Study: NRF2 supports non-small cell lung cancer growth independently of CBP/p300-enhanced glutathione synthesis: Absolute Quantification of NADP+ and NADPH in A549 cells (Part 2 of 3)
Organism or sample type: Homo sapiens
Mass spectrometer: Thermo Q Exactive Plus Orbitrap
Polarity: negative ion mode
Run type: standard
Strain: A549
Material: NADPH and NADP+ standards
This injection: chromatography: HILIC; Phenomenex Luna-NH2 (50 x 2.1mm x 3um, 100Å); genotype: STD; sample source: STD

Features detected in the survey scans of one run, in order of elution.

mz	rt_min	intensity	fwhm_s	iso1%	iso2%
172.102	0.61	1.1e5	10	-	-
297.280	0.61	6.5e4	3	-	-
184.010	0.61	3.9e4	9	-	-
325.184	0.61	1.5e6	2	22	2
365.267	0.61	8.1e5	3	20	-
441.253	0.61	2.2e5	2	30	-
329.270	0.61	1.9e5	2	27	-
379.252	0.61	1.7e5	3	17	-
70.818	0.61	1.0e5	2	-	-
351.252	0.61	6.8e4	3	-	-
447.271	0.61	6.5e4	2	-	-
118.030	0.61	4.8e4	3	-	-
523.257	0.61	4.7e4	2	-	-
377.193	0.61	4.6e4	3	-	-
119.062	0.61	3.9e4	4	-	-
509.022	0.61	3.6e4	7	-	-
61.710	0.61	3.0e4	2	-	-
327.254	0.62	4.5e5	2	24	-
265.148	0.62	4.0e5	2	11	-
343.285	0.62	2.2e5	2	35	-
157.054	0.62	1.1e5	10	-	-
134.048	0.62	9.9e4	3	-	-
307.158	0.62	8.0e4	2	-	-
674.940	0.62	3.9e4	2	-	-
102.056	0.62	3.6e4	7	-	-
229.154	0.62	3.0e4	3	-	-
96.978	0.62	2.8e4	4	-	-
311.169	0.62	1.5e6	3	18	6
281.249	0.62	7.0e5	2	21	36
99.007	0.62	4.9e5	9	-	-
316.213	0.62	1.0e5	2	-	-
326.270	0.62	5.6e4	2	-	-
449.291	0.62	4.3e4	14	-	-
234.983	0.62	3.9e4	9	-	-
208.073	0.62	3.3e4	4	-	-
385.002	0.62	3.1e4	3	-	-
304.142	0.62	3.0e4	2	-	-
288.909	0.62	2.7e4	3	-	-
269.249	0.63	5.4e5	2	23	-
155.002	0.63	2.6e5	3	-	-
61.021	0.63	1.2e5	6	-	-
279.233	0.63	1.0e5	3	-	-
108.007	0.63	5.8e4	10	-	-
339.290	0.63	3.6e4	2	-	-
215.995	0.63	3.3e4	6	-	-
337.236	0.63	1.2e6	2	26	-
297.153	0.63	6.1e5	2	16	-
141.012	0.63	5.0e5	9	-	-
315.254	0.63	3.5e5	3	18	-
76.970	0.63	3.4e5	7	-	-
413.222	0.63	3.0e5	2	24	-
351.221	0.63	2.2e5	2	21	-
301.238	0.63	2.2e5	2	21	-
63.810	0.63	1.3e5	2	-	-
166.994	0.63	8.4e4	9	-	-
419.239	0.63	8.0e4	3	-	-
495.225	0.63	5.7e4	2	-	-
298.239	0.63	5.2e4	1	-	-
399.037	0.63	4.6e4	2	-	-
539.323	0.63	3.8e4	9	-	-
574.967	0.63	3.6e4	6	-	-
210.062	0.63	3.2e4	4	-	-
285.243	0.63	2.9e4	2	-	-
263.013	0.64	2.0e5	9	-	-
141.025	0.64	1.9e5	13	-	-
291.008	0.64	1.0e5	8	-	-
323.221	0.64	8.6e4	3	-	-
299.223	0.64	7.1e4	3	-	-
450.980	0.64	7.0e4	4	-	-
381.113	0.64	4.3e4	4	-	-
161.072	0.64	4.1e4	12	-	-
204.971	0.64	4.0e4	10	-	-
608.970	0.64	3.9e4	12	-	-
214.969	0.64	3.3e4	6	-	-
447.135	0.64	8.5e5	2	18	-
297.243	0.64	7.2e5	3	20	-
241.217	0.64	4.3e5	3	12	-
253.217	0.64	1.8e5	3	-	-
250.145	0.64	1.6e5	2	-	-
295.227	0.64	7.2e4	3	-	-
526.966	0.64	5.8e4	4	-	-
267.233	0.64	3.7e4	2	-	-
65.016	0.64	3.5e4	5	-	-
78.966	0.64	3.4e4	2	-	-
158.068	0.64	2.9e4	2	-	-
299.259	0.65	4.2e5	4	21	-
224.023	0.65	2.3e5	9	-	-
103.040	0.65	4.5e4	2	-	-
216.978	0.65	4.3e4	5	-	-
397.108	0.65	4.0e4	9	-	-
204.983	0.65	2.9e4	2	-	-
227.202	0.65	1.3e6	2	17	-
269.212	0.65	9.2e5	2	17	-
141.026	0.65	1.1e5	9	-	-
283.229	0.65	3.1e4	3	-	-
181.010	0.66	9.7e5	11	-	-
305.023	0.66	5.5e5	9	12	-
279.160	0.66	2.5e5	2	-	-
313.239	0.66	7.1e4	5	-	-
311.223	0.66	6.4e4	3	-	-
149.995	0.66	4.7e4	1	-	-
267.197	0.66	4.5e4	1	-	-
381.009	0.66	1.1e6	16	-	-
309.171	0.66	6.3e5	2	19	-
271.228	0.66	6.1e5	3	16	-
141.012	0.66	6.1e5	10	-	-
99.007	0.66	4.6e5	3	-	-
199.170	0.66	3.9e5	2	11	-
209.155	0.66	3.1e5	2	-	-
277.181	0.66	1.6e5	2	-	-
239.067	0.66	1.5e5	2	-	-
255.197	0.66	1.5e5	2	-	-
283.192	0.66	1.2e5	2	-	-
195.139	0.66	1.1e5	2	-	-
285.207	0.66	1.1e5	2	-	-
213.186	0.66	1.1e5	2	-	-
207.139	0.66	9.5e4	3	-	-
241.181	0.66	8.9e4	2	-	-
329.233	0.66	8.6e4	2	-	-
155.144	0.66	8.5e4	1	-	-
243.197	0.66	7.4e4	2	-	-
277.144	0.66	7.0e4	3	-	-
375.179	0.66	6.8e4	1	-	-
243.124	0.66	6.8e4	2	-	-
238.994	0.66	6.7e4	4	-	-
574.994	0.66	6.5e4	8	-	-
257.212	0.66	5.0e4	2	-	-
270.975	0.66	4.8e4	9	-	-
323.150	0.66	4.3e4	3	-	-
118.005	0.66	3.9e4	1	-	-
236.105	0.67	9.4e5	2	12	-
221.155	0.67	6.3e5	2	16	-
141.012	0.67	5.5e5	7	-	-
209.095	0.67	2.7e5	2	-	-
213.150	0.67	2.4e5	2	-	-
295.155	0.67	2.1e5	2	-	-
220.147	0.67	1.7e5	2	-	-
171.139	0.67	1.6e5	2	-	-
239.129	0.67	1.5e5	2	-	-
283.029	0.67	1.5e5	15	-	-
135.021	0.67	1.4e5	2	-	-
253.145	0.67	1.3e5	2	-	-
251.165	0.67	1.1e5	2	-	-
211.134	0.67	1.0e5	2	-	-
287.223	0.67	7.9e4	3	-	-
235.171	0.67	7.7e4	2	-	-
327.181	0.67	7.0e4	2	-	-
185.155	0.67	6.9e4	2	-	-
215.165	0.67	6.4e4	2	-	-
225.149	0.67	6.4e4	1	-	-
327.217	0.67	6.3e4	2	-	-
200.129	0.67	6.3e4	2	-	-
267.160	0.67	6.2e4	1	-	-
325.166	0.67	5.8e4	2	-	-
267.124	0.67	5.4e4	2	-	-
219.175	0.67	4.9e4	16	-	-
172.053	0.67	4.2e4	1	-	-
155.049	0.67	3.8e4	47	-	-
98.949	0.67	5.8e5	2	-	-
286.081	0.67	4.6e5	2	-	-
164.003	0.67	4.4e5	2	-	-
121.030	0.67	4.3e5	7	10	-
96.960	0.67	4.2e5	2	-	-
157.124	0.67	3.4e5	2	-	-
211.098	0.67	2.7e5	2	-	-
100.946	0.67	2.0e5	2	-	-
187.018	0.67	1.8e5	2	-	-
214.051	0.67	1.8e5	2	-	-
105.961	0.67	1.8e5	2	-	-
143.108	0.67	1.5e5	2	-	-
194.989	0.67	1.4e5	1	-	-
149.969	0.67	1.2e5	2	-	-
185.118	0.67	1.1e5	2	-	-
199.134	0.67	1.0e5	3	-	-
187.134	0.67	9.6e4	1	-	-
136.971	0.67	9.3e4	1	-	-
149.987	0.67	7.7e4	1	-	-
162.983	0.67	7.6e4	2	-	-
255.124	0.67	7.2e4	2	-	-
162.023	0.67	7.1e4	2	-	-
122.023	0.67	6.3e4	12	-	-
172.066	0.67	6.0e4	15	-	-
165.031	0.67	5.2e4	1	-	-
167.108	0.67	4.9e4	2	-	-
183.030	0.67	4.7e4	2	-	-
347.999	0.67	4.7e4	10	-	-
195.066	0.67	4.6e4	3	-	-
228.161	0.67	4.6e4	3	-	-
79.958	0.67	4.2e4	2	-	-
163.077	0.67	4.1e4	3	-	-
257.046	0.67	3.2e4	3	-	-
249.970	0.68	2.8e5	2	-	-
107.025	0.68	2.1e5	2	-	-
94.030	0.68	1.6e5	2	-	-
160.008	0.68	1.4e5	2	-	-
62.245	0.68	1.1e5	1	-	-
172.102	0.68	1.1e5	8	-	-
182.010	0.68	8.1e4	3	-	-
163.040	0.68	7.5e4	3	-	-
172.073	0.68	7.3e4	8	-	-
143.072	0.68	6.8e4	6	-	-
173.013	0.68	6.6e4	4	-	-
197.082	0.68	6.5e4	3	-	-
169.051	0.68	5.5e4	3	-	-
155.034	0.68	5.4e4	2	-	-
119.025	0.68	5.2e4	3	-	-
151.948	0.68	5.0e4	1	-	-
235.061	0.68	4.8e4	3	-	-
118.030	0.68	4.7e4	3	-	-
259.119	0.68	4.6e4	3	-	-
158.064	0.68	4.6e4	42	-	-
177.056	0.68	4.5e4	3	-	-
158.912	0.68	4.5e4	27	-	-
183.103	0.68	4.4e4	2	-	-
136.969	0.68	4.4e4	1	-	-
101.061	0.68	4.3e4	17	-	-
71.037	0.68	4.3e4	15	-	-
259.061	0.68	3.9e4	1	-	-
287.151	0.68	3.6e4	3	-	-
156.991	0.68	1.5e6	4	5	6
80.965	0.68	3.7e5	2	-	-
242.176	0.68	2.6e5	2	-	-
199.007	0.68	2.0e5	2	-	-
314.980	0.68	1.9e5	4	-	-
199.988	0.68	1.7e5	4	-	-
171.103	0.68	1.4e5	3	-	-
207.030	0.68	1.3e5	3	-	-
302.999	0.68	1.3e5	9	-	-
86.000	0.68	1.2e5	2	-	-
135.046	0.68	1.2e5	4	-	-
215.093	0.68	1.0e5	2	-	-
219.030	0.68	9.8e4	3	-	-
205.051	0.68	9.7e4	3	-	-
193.050	0.68	9.7e4	2	-	-
562.960	0.68	9.4e4	11	-	-
396.983	0.68	8.5e4	2	-	-
138.020	0.68	7.5e4	3	-	-
460.988	0.68	7.2e4	2	-	-
209.046	0.68	6.9e4	3	-	-
285.994	0.68	6.7e4	6	-	-
233.045	0.68	6.7e4	2	-	-
195.030	0.68	6.3e4	3	-	-
247.061	0.68	6.0e4	3	-	-
142.975	0.68	6.0e4	5	-	-
213.077	0.68	5.9e4	2	-	-
215.995	0.68	5.7e4	4	-	-
183.066	0.68	5.2e4	4	-	-
802.951	0.68	5.1e4	11	-	-
219.066	0.68	4.8e4	3	-	-
225.113	0.68	4.7e4	4	-	-
209.082	0.68	4.0e4	3	-	-
161.025	0.68	3.9e4	7	-	-
456.996	0.69	1.1e6	5	17	-
83.025	0.69	8.8e5	2	-	-
360.977	0.69	7.8e5	4	13	-
359.015	0.69	2.7e5	4	22	14
160.977	0.69	2.5e5	12	-	-
224.993	0.69	2.4e5	6	-	-
442.980	0.69	2.1e5	4	-	-
332.982	0.69	1.9e5	4	-	-
126.905	0.69	1.8e5	14	-	-
414.985	0.69	1.8e5	4	-	-
193.014	0.69	1.7e5	2	-	-
496.988	0.69	1.6e5	8	-	-
133.992	0.69	1.5e5	3	-	-
206.980	0.69	1.3e5	9	-	-
129.056	0.69	1.2e5	7	-	-
192.959	0.69	8.2e4	6	-	-
204.992	0.69	7.6e4	7	-	-
264.946	0.69	7.1e4	6	-	-
231.019	0.69	6.6e4	6	-	-
116.026	0.69	6.5e4	6	-	-
485.312	0.69	6.4e4	5	-	-
524.983	0.69	6.2e4	6	-	-
472.969	0.69	6.1e4	2	-	-
199.098	0.69	6.0e4	2	-	-
149.025	0.69	5.9e4	4	-	-
185.082	0.69	5.3e4	3	-	-
145.087	0.69	5.2e4	2	-	-
227.093	0.69	5.2e4	3	-	-
181.051	0.69	5.1e4	2	-	-
572.974	0.69	4.8e4	3	-	-
119.976	0.69	4.7e4	1	-	-
714.932	0.69	4.4e4	5	-	-
169.015	0.69	4.4e4	3	-	-
147.046	0.69	4.2e4	2	-	-
364.969	0.69	4.2e4	4	-	-
167.072	0.69	3.8e4	3	-	-
173.118	0.69	3.3e4	3	-	-
538.999	0.70	3.7e5	10	-	-
532.982	0.70	3.4e5	4	17	-
378.985	0.70	2.2e5	4	-	-
614.985	0.70	2.0e5	4	-	-
178.985	0.70	1.6e5	8	-	-
165.020	0.70	1.5e5	4	-	-
638.946	0.70	1.3e5	5	-	-
191.035	0.70	8.0e4	5	-	-
187.061	0.70	7.3e4	2	-	-
518.966	0.70	6.3e4	4	-	-
441.018	0.70	6.3e4	3	-	-
149.061	0.70	6.3e4	6	-	-
160.019	0.70	6.0e4	4	-	-
93.035	0.70	5.8e4	5	-	-
407.281	0.70	5.6e4	5	-	-
103.040	0.70	5.3e4	5	-	-
478.986	0.70	5.2e4	5	-	-
622.005	0.70	4.6e4	10	-	-
346.961	0.70	4.5e4	3	-	-
107.051	0.70	4.5e4	3	-	-
578.991	0.70	4.3e4	19	-	-
169.087	0.70	4.3e4	3	-	-
160.912	0.70	4.2e4	4	-	-
615.943	0.70	4.1e4	4	-	-
554.973	0.70	3.7e4	3	-	-
568.950	0.70	3.5e4	4	-	-
201.979	0.70	3.3e4	2	-	-
132.982	0.70	1.2e6	17	-	-
179.035	0.70	1.9e5	3	-	-
128.036	0.70	6.7e4	10	-	-
137.025	0.70	6.0e4	9	-	-
62.986	0.70	5.1e4	11	-	-
177.019	0.70	4.9e4	5	-	-
205.014	0.70	4.9e4	4	-	-
202.978	0.70	4.7e4	4	-	-
153.020	0.70	4.7e4	3	-	-
344.999	0.70	4.4e4	2	-	-
75.009	0.70	3.0e4	6	-	-
188.972	0.71	1.9e5	6	-	-
66.010	0.71	8.8e4	3	-	-
60.020	0.71	6.4e4	1	-	-
173.046	0.71	5.3e4	2	-	-
72.993	0.71	4.8e4	8	-	-
71.014	0.71	4.0e4	12	-	-
219.999	0.71	1.6e5	7	-	-
158.046	0.71	1.3e5	11	-	-
184.010	0.71	7.5e4	4	-	-
172.071	0.71	5.6e4	2	-	-
173.082	0.71	3.7e4	11	-	-
129.020	0.71	3.7e4	10	-	-
74.033	0.71	3.3e4	20	-	-
134.895	0.71	2.7e4	2	-	-
83.025	0.72	8.1e5	1	-	-
210.008	0.72	6.0e4	12	-	-
559.952	0.72	4.8e4	3	-	-
115.030	0.72	4.8e4	4	-	-
151.040	0.72	4.7e4	3	-	-
662.908	0.72	3.7e4	3	-	-
147.066	0.72	3.6e4	4	-	-
133.985	0.72	3.3e4	7	-	-
128.010	0.72	2.8e4	16	-	-
203.035	0.72	2.8e4	3	-	-
141.013	0.72	3.5e5	6	-	-
621.002	0.72	2.1e5	11	-	-
720.949	0.72	8.5e4	7	-	-
597.945	0.72	5.3e4	4	-	-
207.012	0.72	4.7e4	3	-	-
641.955	0.72	3.5e4	7	-	-
419.281	0.72	3.4e4	9	-	-
200.110	0.72	3.1e4	2	-	-
130.087	0.72	2.9e4	15	-	-
140.000	0.72	2.7e4	2	-	-
644.963	0.73	1.6e5	13	-	-
181.992	0.73	9.4e4	9	-	-
110.976	0.73	6.0e4	5	-	-
540.002	0.73	5.6e4	12	-	-
203.030	0.73	5.2e4	10	-	-
277.130	0.73	4.8e4	10	-	-
156.064	0.73	4.4e4	3	-	-
636.975	0.73	3.6e4	3	-	-
615.988	0.73	3.5e4	5	-	-
137.011	0.73	3.0e4	4	-	-
136.999	0.73	2.9e4	3	-	-
85.030	0.73	2.6e4	4	-	-
82.954	0.73	1.5e5	8	-	-
600.953	0.73	5.9e4	5	-	-
603.961	0.73	5.3e4	5	-	-
546.019	0.73	4.0e4	18	-	-
694.938	0.73	3.8e4	2	-	-
110.958	0.73	3.6e4	7	-	-
530.999	0.73	3.4e4	2	-	-
584.951	0.73	2.8e4	6	-	-
330.947	0.73	2.8e4	2	-	-
73.030	0.74	5.9e5	4	-	-
63.993	0.74	9.0e4	12	-	-
146.966	0.74	4.8e4	9	-	-
202.030	0.74	4.7e4	4	-	-
261.186	0.74	4.0e4	29	-	-
656.944	0.74	3.3e4	2	-	-
114.056	0.74	3.2e4	4	-	-
665.916	0.74	3.1e4	2	-	-
102.056	0.74	3.1e4	8	-	-
172.107	0.74	3.0e4	2	-	-
690.972	0.74	2.6e4	2	-	-
83.025	0.74	6.6e5	2	-	-
235.953	0.75	1.9e5	15	-	-
213.056	0.75	1.1e5	4	-	-
217.036	0.75	5.1e4	2	-	-
143.992	0.75	2.9e4	4	-	-
188.952	0.75	2.8e4	4	-	-
726.966	0.75	8.5e4	8	-	-
